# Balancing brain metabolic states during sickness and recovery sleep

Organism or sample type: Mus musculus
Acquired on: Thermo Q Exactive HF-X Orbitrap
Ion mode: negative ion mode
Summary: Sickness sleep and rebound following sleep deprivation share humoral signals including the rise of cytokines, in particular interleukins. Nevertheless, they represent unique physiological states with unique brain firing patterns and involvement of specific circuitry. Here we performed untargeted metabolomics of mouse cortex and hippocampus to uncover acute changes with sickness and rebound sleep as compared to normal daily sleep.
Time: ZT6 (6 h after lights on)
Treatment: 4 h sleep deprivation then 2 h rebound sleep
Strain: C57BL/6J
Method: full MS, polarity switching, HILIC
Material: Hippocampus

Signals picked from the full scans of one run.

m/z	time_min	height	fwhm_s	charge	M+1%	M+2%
122.0358	4.09	3.5e5	5	-	-	-
135.0504	4.15	2.5e6	6	-	-	-
84.0090	4.15	1.1e6	9	-	-	-
134.0501	4.15	3.4e5	7	-	-	-
152.0021	4.17	6.7e5	12	-	-	-
138.0195	4.19	3.3e6	40	-	-	-
109.0406	4.19	1.6e6	10	-	-	-
111.0086	4.19	8.6e5	71	-	-	-
91.0300	4.19	8.5e5	5	-	-	-
120.0565	4.19	5.9e5	5	-	-	-
169.0981	4.19	5.0e5	42	-	-	-
110.0358	4.19	4.5e5	5	-	-	-
105.0457	4.19	4.0e5	5	-	-	-
143.1076	4.20	3.4e6	16	-	-	-
294.9931	4.20	7.2e5	45	1	6	-
112.9854	4.20	7.2e5	7	-	-	-
96.9695	4.24	1.6e6	12	-	-	-
87.0451	4.26	3.5e6	10	-	-	-
166.9935	4.26	9.7e5	12	-	-	-
116.0351	4.28	6.9e5	18	-	-	-
135.0661	4.30	4.5e6	6	-	-	-
112.0515	4.30	3.8e6	9	1	5	-
84.0090	4.32	1.1e6	7	-	-	-
106.0409	4.34	4.8e6	5	-	-	-
285.0743	4.34	1.4e6	18	1	10	-
83.0250	4.34	1.3e6	8	-	-	-
109.0406	4.34	1.2e6	9	-	-	-
315.0849	4.34	1.2e6	18	-	-	-
91.0300	4.34	6.7e5	5	-	-	-
95.9801	4.34	6.7e5	26	-	-	-
132.0565	4.34	5.4e5	5	-	-	-
82.0410	4.34	4.2e5	5	-	-	-
76.9700	4.35	6.0e5	37	-	-	-
91.0399	4.37	4.5e6	6	-	-	-
128.0352	4.37	4.2e6	29	-	-	-
93.0345	4.37	3.6e6	8	-	-	-
143.1076	4.37	3.3e6	5	-	-	-
96.9695	4.37	1.5e6	6	-	-	-
84.0090	4.43	1.1e6	6	-	-	-
96.9695	4.47	1.5e6	9	-	-	-
166.9935	4.47	1.1e6	10	-	-	-
135.0625	4.47	3.9e5	7	-	-	-
157.1232	4.49	4.6e6	47	-	-	-
121.0293	4.49	4.3e6	16	-	-	-
71.0137	4.49	9.7e5	10	-	-	-
335.0789	4.51	1.1e6	22	1	12	-
69.0345	4.52	1.5e6	6	-	-	-
239.0398	4.54	1.5e6	20	1	6	-
135.0787	4.54	1.4e6	4	-	-	-
135.0629	4.54	1.3e6	7	-	-	-
135.9448	4.54	1.1e6	38	-	-	-
116.9284	4.54	4.0e5	99	-	-	-
238.0434	4.54	3.6e5	19	-	-	-
121.0294	4.56	4.5e6	36	-	-	-
138.0194	4.56	3.7e6	24	-	-	-
237.1243	4.56	2.8e6	122	-	-	-
129.0920	4.56	2.7e6	50	-	-	-
278.1290	4.56	1.7e6	16	1	13	42
423.1847	4.56	6.9e5	12	1	16	-
354.1397	4.56	5.4e5	20	-	-	-
177.0222	4.56	5.4e5	16	-	-	-
241.2172	4.56	3.7e5	216	-	-	-
253.2172	4.56	3.6e5	112	-	-	-
383.0990	4.56	3.6e5	12	-	-	-
89.0243	4.58	4.3e6	6	-	-	-
109.0405	4.58	2.1e6	4	-	-	-
83.0250	4.58	1.9e6	6	-	-	-
107.0361	4.58	1.5e6	4	-	-	-
135.0691	4.58	1.3e6	12	-	-	-
91.0300	4.58	1.1e6	4	-	-	-
132.0566	4.58	1.0e6	4	-	-	-
111.0198	4.58	9.8e5	9	-	-	-
92.0253	4.58	8.5e5	4	-	-	-
135.0537	4.58	8.3e5	11	1	8	-
82.0410	4.58	8.1e5	6	-	-	-
145.0518	4.58	7.3e5	4	-	-	-
136.0513	4.58	7.1e5	4	-	-	-
163.0624	4.58	6.7e5	7	-	-	-
120.0565	4.58	6.5e5	4	-	-	-
161.0625	4.58	5.9e5	21	-	-	-
155.0096	4.58	5.6e5	18	-	-	-
110.0358	4.58	5.5e5	4	-	-	-
122.0358	4.58	5.4e5	4	-	-	-
124.0514	4.58	5.3e5	6	-	-	-
130.0408	4.58	5.3e5	3	-	-	-
133.0519	4.58	5.3e5	4	-	-	-
111.0562	4.58	4.9e5	6	-	-	-
171.0428	4.58	4.7e5	15	-	-	-
150.0671	4.58	4.7e5	6	-	-	-
147.0674	4.58	4.6e5	7	-	-	-
148.0514	4.58	4.6e5	6	-	-	-
271.1396	4.58	4.2e5	11	-	-	-
134.0360	4.58	3.9e5	6	-	-	-
94.9902	4.58	3.8e5	19	-	-	-
195.0872	4.58	3.8e5	18	-	-	-
82.0297	4.58	3.7e5	6	-	-	-
105.0456	4.58	3.7e5	6	-	-	-
81.0457	4.58	3.6e5	6	-	-	-
131.0361	4.58	3.6e5	8	-	-	-
97.0406	4.58	3.6e5	6	-	-	-
95.0249	4.58	3.5e5	4	-	-	-
135.0787	4.60	1.6e6	10	1	6	-
103.0399	4.60	1.0e6	25	-	-	-
253.1291	4.60	9.5e5	19	1	10	-
181.0716	4.60	5.9e5	17	-	-	-
135.0623	4.60	5.5e5	12	-	-	-
79.9573	4.60	3.6e5	6	-	-	-
85.0294	4.62	3.3e6	16	-	-	-
69.0345	4.62	1.9e6	11	-	-	-
171.1389	4.62	1.6e6	50	-	-	-
179.0559	4.62	1.1e6	19	1	8	-
71.0137	4.62	1.0e6	7	-	-	-
96.9773	4.62	4.8e5	60	-	-	-
96.9695	4.64	1.7e6	25	-	-	-
192.0229	4.64	9.8e5	53	-	-	-
101.0606	4.66	4.7e6	19	-	-	-
169.0981	4.66	8.9e5	62	1	11	-
147.0297	4.66	4.6e5	52	-	-	-
238.1277	4.66	3.4e5	158	-	-	-
134.0491	4.67	1.2e6	34	-	-	-
143.1075	4.69	3.7e6	27	-	-	-
129.0919	4.69	2.7e6	9	-	-	-
135.0540	4.69	7.6e5	9	-	-	-
79.9573	4.69	6.7e5	8	-	-	-
93.0012	4.71	8.0e5	114	-	-	-
387.1215	4.71	7.0e5	16	1	15	-
123.0215	4.71	5.5e5	17	-	-	-
106.9807	4.71	4.0e5	29	-	-	-
299.0076	4.71	3.6e5	30	-	-	-
126.9870	4.73	2.4e6	11	-	-	-
112.9855	4.73	8.9e5	44	-	-	-
69.0345	4.75	1.4e6	7	-	-	-
126.9955	4.75	4.7e5	20	-	-	-
195.0443	4.75	3.8e5	23	-	-	-
125.9946	4.77	1.1e6	25	-	-	-
101.0243	4.77	8.4e5	46	-	-	-
123.0216	4.77	4.8e5	9	-	-	-
372.1046	4.77	4.7e5	19	-	-	-
96.9773	4.77	4.0e5	8	-	-	-
124.9804	4.77	3.8e5	15	-	-	-
107.0362	4.79	1.1e6	7	-	-	-
132.0566	4.79	6.7e5	9	-	-	-
91.0301	4.79	6.2e5	7	-	-	-
82.0410	4.79	5.9e5	7	-	-	-
135.0785	4.80	5.1e5	6	-	-	-
125.9906	4.80	4.0e5	27	-	-	-
369.0607	4.82	3.1e6	19	1	11	4
336.0790	4.82	7.7e5	27	1	11	11
110.0246	4.82	7.5e5	17	1	10	51
79.9573	4.82	5.0e5	7	-	-	-
144.0301	4.82	4.6e5	43	-	-	-
101.0607	4.84	4.6e6	38	-	-	-
171.1390	4.86	1.7e6	14	-	-	-
317.0181	4.88	6.8e5	20	-	-	-
152.0352	4.88	6.4e5	204	-	-	-
454.1501	4.88	5.2e5	18	-	-	-
96.9773	4.88	4.1e5	12	-	-	-
157.1232	4.90	4.6e6	25	-	-	-
138.0195	4.90	3.5e6	12	-	-	-
255.2328	4.90	3.4e6	36	-	-	-
126.9871	4.90	1.5e6	12	-	-	-
93.0012	4.90	7.7e5	26	-	-	-
93.0345	4.92	3.9e6	20	-	-	-
166.9935	4.92	1.2e6	34	-	-	-
91.0301	4.92	7.4e5	6	-	-	-
119.0348	4.92	5.6e5	41	-	-	-
79.9573	4.92	4.9e5	15	-	-	-
148.0515	4.92	4.5e5	5	-	-	-
163.0623	4.92	3.9e5	5	-	-	-
143.1076	4.96	3.5e6	8	-	-	-
129.0920	4.96	2.8e6	25	1	9	-
245.0777	4.96	5.3e5	19	1	14	-
138.0195	4.97	3.4e6	5	-	-	-
135.9449	4.97	9.5e5	58	-	-	-
315.0027	4.99	4.6e5	34	-	-	-
143.1076	5.01	3.5e6	9	-	-	-
84.0090	5.01	1.2e6	25	-	-	-
109.0406	5.03	1.9e6	5	1	4	-
146.0457	5.03	1.6e6	9	-	-	-
107.0362	5.03	1.4e6	5	-	-	-
91.0301	5.03	1.2e6	5	-	-	-
132.0566	5.03	1.0e6	5	-	-	-
92.0253	5.03	8.2e5	12	-	-	-
120.0566	5.03	7.4e5	5	-	-	-
145.0519	5.03	7.2e5	6	-	-	-
136.0514	5.03	6.6e5	5	-	-	-
82.0410	5.03	5.8e5	7	-	-	-
107.0443	5.03	5.2e5	5	-	-	-
148.0515	5.03	5.2e5	5	-	-	-
110.0359	5.03	5.1e5	5	-	-	-
133.0518	5.03	5.1e5	6	-	-	-
163.0624	5.03	5.0e5	8	-	-	-
130.0408	5.03	5.0e5	5	-	-	-
121.0518	5.03	4.8e5	5	-	-	-
105.0457	5.03	4.5e5	6	-	-	-
150.0671	5.03	4.1e5	5	-	-	-
147.0675	5.03	3.8e5	7	-	-	-
134.0359	5.03	3.7e5	5	-	-	-
171.0677	5.03	3.6e5	7	-	-	-
131.0361	5.03	3.6e5	9	-	-	-
